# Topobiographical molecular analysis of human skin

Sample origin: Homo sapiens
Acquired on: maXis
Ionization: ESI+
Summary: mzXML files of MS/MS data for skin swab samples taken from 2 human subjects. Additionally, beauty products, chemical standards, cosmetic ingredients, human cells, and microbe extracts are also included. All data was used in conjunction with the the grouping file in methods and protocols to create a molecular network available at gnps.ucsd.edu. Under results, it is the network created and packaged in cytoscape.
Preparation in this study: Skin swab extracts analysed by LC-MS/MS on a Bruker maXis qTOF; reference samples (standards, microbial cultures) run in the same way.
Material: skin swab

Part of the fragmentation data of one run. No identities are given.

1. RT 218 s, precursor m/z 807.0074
96.050 17
123.083 17
133.085 45
203.110 17
273.152 18
305.178 25
331.184 34
389.202 33
391.205 17
476.111 19
481.258 17
526.295 27
573.815 19
657.374 27
720.254 17
732.956 20
795.985 22
798.448 29
803.492 29
804.491 100
804.988 91
805.493 38

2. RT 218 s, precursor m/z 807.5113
91.045 16
115.077 15
122.067 15
133.086 36
181.051 33
213.119 18
277.195 16
347.172 16
377.209 18
391.171 16
393.208 18
427.151 16
437.236 23
451.253 18
481.250 32
525.287 18
691.442 16
796.942 16
804.487 100
804.997 47
805.301 21
805.485 35

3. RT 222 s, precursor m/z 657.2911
107.051 12
123.046 9
133.065 10
150.938 9
179.111 9
181.049 100
182.051 14
221.147 11
237.149 15
256.110 10
273.122 13
283.080 15
297.144 12
321.149 18
324.173 10
325.101 17
343.099 53
344.108 13
462.804 12
580.090 10
604.973 10
630.464 12

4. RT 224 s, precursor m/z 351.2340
143.092 50
147.116 41
206.119 43
216.889 48
219.064 48
228.068 43
243.147 46
257.043 46
257.196 52
263.093 41
272.072 41
279.085 52
282.196 46
286.067 43
293.175 46
314.178 41
315.198 35
325.137 41
349.161 100
349.201 70

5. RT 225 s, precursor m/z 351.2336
109.101 21
116.090 22
127.117 22
149.980 20
150.985 20
165.128 22
185.116 25
193.085 24
205.124 22
238.102 31
250.188 23
267.156 20
289.889 20
290.045 24
295.300 21
317.212 21
323.046 22
333.201 38
335.179 22
345.677 23
349.160 45
349.201 100

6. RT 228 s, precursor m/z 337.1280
119.084 14
123.086 16
161.099 16
187.112 17
195.135 14
219.173 70
237.222 15
261.059 13
267.068 23
271.200 13
275.203 14
286.686 14
298.156 17
307.170 13
308.170 19
324.126 17
335.181 100

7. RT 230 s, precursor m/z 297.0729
125.059 18
127.112 29
158.976 76
160.976 51
165.128 18
176.037 80
181.126 19
184.991 40
199.011 30
200.985 92
202.987 25
209.117 71
210.123 26
229.019 20
239.238 33
255.004 56
257.005 78
257.248 100
258.247 25
269.076 20
275.251 30
279.137 27

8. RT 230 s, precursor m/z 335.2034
110.985 49
137.057 59
149.055 51
150.067 100
195.111 56
251.073 51
270.095 49
282.737 64
303.082 49
310.117 56
325.068 56
333.170 36
333.198 79

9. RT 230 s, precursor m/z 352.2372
120.089 81
204.936 73
207.165 100
215.103 81
251.107 81
271.118 88
274.145 73
295.296 88
299.091 81
300.023 73
305.173 77
323.103 73
335.223 77
350.071 81

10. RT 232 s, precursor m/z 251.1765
105.032 40
105.073 48
123.044 52
149.097 55
157.126 74
163.109 52
170.058 43
175.148 55
187.145 48
193.995 45
195.111 45
208.989 62
213.032 50
213.076 45
221.004 69
232.074 55
233.150 55
235.166 100
249.115 31
249.149 95

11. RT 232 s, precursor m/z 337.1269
105.033 100
116.998 32
119.082 35
152.101 34
175.142 35
179.106 31
215.089 42
217.085 32
240.973 39
257.186 39
260.000 40
279.069 39
281.018 34
282.136 34
282.193 35
291.031 32
294.013 39
295.030 32
297.066 44
315.031 32
321.315 32
335.183 89

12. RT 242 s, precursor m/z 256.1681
105.034 16
163.076 100
164.079 10
239.128 2

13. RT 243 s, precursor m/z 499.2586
93.069 9
123.114 8
126.980 8
127.113 8
195.104 8
221.040 7
232.130 8
253.106 7
261.109 100
261.785 10
262.116 18
263.022 8
265.141 8
277.142 7
310.096 7
336.100 7
353.169 8
418.155 8
448.233 8
463.189 14
480.345 9
497.233 25

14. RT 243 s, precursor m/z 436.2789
107.086 8
127.075 9
147.046 8
155.070 34
205.061 8
211.130 9
217.108 10
220.112 9
227.130 35
231.121 17
244.066 8
245.138 29
246.152 9
377.216 10
383.200 20
389.174 9
390.190 15
401.216 35
419.230 9
433.208 100
434.209 59
436.275 9

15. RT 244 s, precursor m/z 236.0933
105.034 35
117.091 9
124.029 6
139.005 11
159.044 8
159.061 7
161.043 8
163.004 7
163.030 8
163.075 100
173.075 7
175.077 6
195.135 6
218.138 7
218.195 4

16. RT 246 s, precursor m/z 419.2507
91.053 5
111.083 6
125.095 16
157.087 7
175.095 5
213.111 48
214.113 13
227.127 36
228.131 15
231.121 32
232.122 7
235.093 10
245.138 23
246.142 10
261.110 7
381.161 7
383.206 26
384.208 8
387.239 8
401.217 100
402.217 24
403.219 8

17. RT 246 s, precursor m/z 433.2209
111.047 42
113.059 47
123.083 20
155.071 54
163.111 16
198.025 21
213.114 29
227.127 93
229.138 16
231.119 23
243.122 26
245.139 27
261.124 30
319.144 17
379.254 17
389.179 54
390.187 25
401.216 100
413.217 66
414.229 35
424.267 18
431.352 18

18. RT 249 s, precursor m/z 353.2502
122.069 31
157.069 24
162.074 24
171.118 21
173.141 24
181.102 33
191.109 34
236.060 26
236.185 24
239.158 25
267.123 30
298.232 19
309.208 26
327.122 24
351.182 20
351.214 100
351.255 24

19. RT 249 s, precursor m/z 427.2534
109.070 41
121.041 41
137.062 59
165.126 45
166.090 71
171.101 45
181.024 41
187.003 47
195.977 41
210.080 41
240.072 49
251.063 45
287.177 43
297.168 43
367.154 45
373.180 69
375.253 61
381.856 43
387.210 51
424.210 71
425.213 100
425.242 75

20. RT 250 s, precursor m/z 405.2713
97.109 4
123.119 4
125.097 6
145.099 4
171.099 11
209.113 4
217.143 28
227.127 20
228.134 6
235.080 3
245.139 24
288.041 4
300.254 5
313.203 3
369.227 23
370.240 4
371.234 3
387.236 100
388.241 16
390.241 4
402.242 4
403.240 5

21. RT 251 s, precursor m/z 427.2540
107.084 33
127.077 32
147.116 33
154.120 35
155.107 42
156.106 32
163.116 38
175.108 33
183.098 35
189.056 47
193.104 32
223.988 35
299.211 37
304.159 33
305.187 37
369.158 33
373.046 37
385.193 43
410.260 33
425.218 97
425.256 100

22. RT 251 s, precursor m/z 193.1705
91.054 10
100.080 5
105.033 20
107.962 5
119.048 100
120.053 16
121.054 5
133.104 5
135.116 13
151.070 6
167.963 5
175.151 5
179.993 5

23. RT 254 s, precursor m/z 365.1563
121.034 74
139.050 89
143.130 74
145.104 100
167.068 74
178.997 85
205.084 93
232.066 70
249.145 78
261.930 70
284.921 70
299.183 85
331.705 78
333.198 74
348.188 78
362.205 70
363.175 78

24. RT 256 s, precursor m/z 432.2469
100.110 5
101.093 6
112.973 5
115.053 6
125.097 7
138.025 6
189.112 8
226.077 5
227.128 49
228.137 6
245.138 100
246.139 11
247.144 7
295.143 9
356.968 6
397.223 15
398.224 17
399.150 5
399.237 7
415.232 46
416.241 8
417.070 6

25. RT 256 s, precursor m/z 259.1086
101.057 32
103.072 58
125.097 100
125.128 37
138.067 33
159.116 32
171.101 32
177.161 32
191.178 32
192.188 37
201.044 33
207.102 32
208.085 38
211.049 33
225.150 35
226.084 32
227.054 35
231.065 32
239.177 40
245.073 35
245.117 38
257.247 78

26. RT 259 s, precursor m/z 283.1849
107.049 100
108.051 15
120.089 9
127.109 8
133.064 10
137.094 7
147.081 11
153.090 7
163.109 8
172.124 8
177.164 7
189.125 26
194.009 7
195.974 8
212.067 9
227.201 8
232.148 7
238.083 7
245.061 8
247.191 8
266.175 7
273.083 7

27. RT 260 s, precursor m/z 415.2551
125.094 35
150.102 28
165.085 29
171.015 27
171.102 77
189.112 35
193.118 27
227.127 100
228.131 41
257.135 32
281.212 28
283.165 30
316.926 30
325.065 29
329.211 28
336.290 28
343.264 32
360.232 38
367.179 28
377.096 29
395.148 29
397.229 76

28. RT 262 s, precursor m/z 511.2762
100.967 8
147.080 8
155.075 8
168.108 10
177.117 9
183.071 20
201.079 26
219.091 38
224.095 9
237.097 25
238.105 9
327.185 20
344.134 9
345.194 55
346.202 9
351.080 9
363.206 100
364.211 16
367.167 9
381.225 13
489.303 33
490.316 11

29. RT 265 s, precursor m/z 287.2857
109.102 6
131.086 6
132.096 5
137.097 7
146.049 6
156.077 6
163.132 5
207.142 7
226.215 100
227.217 19
233.191 6
237.099 6
253.147 6
262.075 5
265.098 10
266.089 4
270.243 18
271.247 11
281.138 7
285.274 7

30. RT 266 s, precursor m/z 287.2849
105.069 6
113.057 4
122.982 4
128.962 4
141.959 5
150.102 4
151.114 5
167.143 4
184.130 4
198.025 4
221.936 4
223.169 4
225.036 5
226.216 100
227.220 11
228.110 4
233.188 4
265.090 4
269.266 7
270.243 21
271.243 4
285.282 10
